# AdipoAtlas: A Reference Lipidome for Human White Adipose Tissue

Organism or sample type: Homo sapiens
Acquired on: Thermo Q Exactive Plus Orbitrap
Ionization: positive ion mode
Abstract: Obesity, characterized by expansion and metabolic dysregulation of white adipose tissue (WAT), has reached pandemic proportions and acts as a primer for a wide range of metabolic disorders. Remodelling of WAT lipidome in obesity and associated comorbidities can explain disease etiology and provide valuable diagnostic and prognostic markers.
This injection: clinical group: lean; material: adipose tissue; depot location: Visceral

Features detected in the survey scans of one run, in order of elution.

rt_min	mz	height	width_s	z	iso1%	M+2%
20.56	837.682	1.8e6	15	-	-	-
20.56	146.980	3.1e6	4	-	-	-
20.56	223.096	1.5e6	3	-	-	-
20.56	601.516	9.9e5	10	1	42	-
20.56	596.561	8.3e5	11	1	41	-
20.57	118.065	1.9e6	18	-	-	-
20.59	141.000	5.3e6	4	-	-	-
20.59	214.084	1.8e6	17	-	-	-
20.60	146.980	2.9e6	2	-	-	-
20.61	184.073	9.4e5	3	-	-	-
20.61	838.685	9.3e5	14	-	-	-
20.61	817.706	8.3e5	17	-	-	-
20.63	149.023	2.7e6	8	-	-	-
20.63	214.095	1.6e6	26	-	-	-
20.65	666.603	3.0e6	9	1	41	-
20.65	964.736	1.0e6	9	1	58	24
20.65	184.073	9.2e5	25	-	-	-
20.65	631.565	6.8e5	11	1	53	-
20.65	687.532	6.7e5	8	-	-	-
20.66	671.558	3.3e6	9	1	46	9
20.66	828.702	1.4e6	17	-	-	-
20.66	670.589	1.1e6	9	1	42	-
20.66	656.595	7.8e5	7	1	42	-
20.66	849.681	6.9e5	13	1	52	16
20.66	603.532	6.2e5	11	1	52	-
20.67	146.980	3.4e6	8	-	-	-
20.68	160.023	9.0e5	39	-	-	-
20.70	114.092	1.6e6	15	-	-	-
20.70	634.613	7.7e5	10	-	-	-
20.74	579.534	3.0e6	10	1	37	7
20.74	827.699	2.8e6	15	-	-	-
20.74	661.516	2.4e6	11	1	45	8
20.74	341.305	1.3e6	9	-	-	-
20.74	339.289	1.1e6	23	-	-	-
20.74	668.619	9.7e5	10	1	49	-
20.74	313.273	5.7e5	24	-	-	-
20.75	619.527	3.9e6	9	1	43	10
20.75	118.065	1.9e6	3	-	-	-
20.75	635.501	6.3e5	10	1	41	-
20.75	214.085	1.9e6	18	-	-	-
20.76	614.571	2.8e6	10	1	38	10
20.77	199.189	1.7e6	10	-	-	-
20.78	1251.154	5.9e5	9	1	86	-
20.79	118.065	2.0e6	8	-	-	-
20.80	146.980	3.1e6	4	-	-	-
20.81	141.000	5.6e6	16	-	-	-
20.81	215.089	1.8e6	8	-	-	-
20.81	214.085	1.6e6	6	-	-	-
20.81	125.986	1.2e6	158	-	-	-
20.81	102.092	4.2e6	7	-	-	-
20.81	790.688	1.9e6	15	1	29	-
20.81	644.574	9.7e5	9	1	43	-
20.81	415.393	6.2e5	5	1	29	-
20.84	114.092	1.6e6	10	-	-	-
20.84	811.666	1.0e6	17	-	-	-
20.87	789.684	4.1e6	13	-	-	-
20.87	812.669	6.0e5	11	-	-	-
20.88	146.980	3.5e6	12	-	-	-
20.88	215.096	5.4e5	3	-	-	-
20.92	670.610	5.0e6	10	1	44	9
20.92	648.628	3.9e6	9	1	44	9
20.92	114.092	1.7e6	5	-	-	-
20.92	630.618	1.4e6	10	1	48	-
20.92	686.584	7.9e5	11	1	51	-
20.92	820.663	7.6e5	10	1	54	20
20.93	214.084	2.0e6	16	-	-	-
20.94	141.000	5.4e6	6	-	-	-
20.96	891.653	1.4e6	13	-	-	-
20.98	214.095	1.5e6	2	-	-	-
20.98	825.672	9.6e5	13	-	-	-
20.98	540.293	7.3e5	10	-	-	-
21.00	114.092	1.7e6	3	-	-	-
21.00	878.699	1.4e6	22	1	64	-
21.00	892.656	7.2e5	15	1	27	-
21.03	828.683	1.1e6	31	-	-	-
21.05	146.980	3.1e6	6	-	-	-
21.05	118.065	1.9e6	18	-	-	-
21.06	214.095	1.5e6	9	-	-	-
21.07	141.000	5.8e6	19	-	-	-
21.07	215.089	1.9e6	34	-	-	-
21.07	214.084	1.8e6	11	-	-	-
21.08	708.613	6.9e5	10	1	41	-
21.08	703.527	5.9e5	10	1	37	-
21.08	974.750	5.7e5	9	1	60	-
21.09	687.553	1.4e6	10	-	-	-
21.09	186.044	1.1e6	119	-	-	-
21.09	996.731	9.6e5	10	1	64	-
21.12	644.595	3.6e6	10	1	46	10
21.12	622.613	2.4e6	10	1	50	11
21.12	682.597	2.3e6	10	1	49	12
21.12	604.602	8.7e5	8	1	46	-
21.12	646.649	7.3e5	9	-	-	-
21.12	688.556	6.3e5	10	-	-	-
21.13	159.030	1.2e6	4	-	-	-
21.14	948.741	7.5e5	9	1	63	-
21.16	146.980	3.3e6	6	-	-	-
21.16	114.092	1.7e6	27	-	-	-
21.17	105.954	5.8e5	191	-	-	-
21.18	103.956	1.3e6	64	-	-	-
21.19	214.084	2.0e6	15	-	-	-
